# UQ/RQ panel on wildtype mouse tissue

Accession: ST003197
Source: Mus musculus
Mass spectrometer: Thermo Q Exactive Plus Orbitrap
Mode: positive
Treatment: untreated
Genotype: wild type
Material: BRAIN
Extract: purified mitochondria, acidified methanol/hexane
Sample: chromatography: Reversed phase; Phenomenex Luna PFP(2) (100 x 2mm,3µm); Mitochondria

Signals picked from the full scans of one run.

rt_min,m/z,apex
1.06,828.532,4.1e4
1.06,886.545,4.5e4
1.06,861.537,4.1e4
1.07,678.475,4.6e4
1.07,828.544,4.5e4
1.07,611.187,3.0e4
1.07,759.578,1.1e5
1.07,831.496,4.8e4
1.07,892.495,4.2e4
1.07,623.303,2.9e4
1.08,618.348,8.0e4
1.08,931.516,2.8e4
1.08,631.550,3.6e4
1.08,877.505,3.5e4
1.08,874.487,2.8e4
1.08,619.354,3.1e4
1.08,844.509,2.8e4
1.09,759.559,1.2e5
1.09,822.461,4.0e4
1.10,634.451,5.0e4
1.10,835.619,4.0e4
1.10,776.855,6.4e4
1.10,943.484,3.1e4
1.11,876.517,5.8e4
1.11,867.447,4.2e4
1.11,803.573,3.1e4
1.11,858.511,5.8e4
1.11,835.638,5.2e4
1.11,764.523,4.5e4
1.12,797.588,3.5e4
1.12,903.568,2.8e4
1.12,792.248,2.7e4
1.12,882.475,3.5e4
1.13,877.499,3.5e4
1.13,601.348,3.1e4
1.13,802.709,4.2e4
1.13,764.503,4.7e4
1.13,654.552,3.2e4
1.13,874.474,3.0e4
1.14,942.476,4.4e4
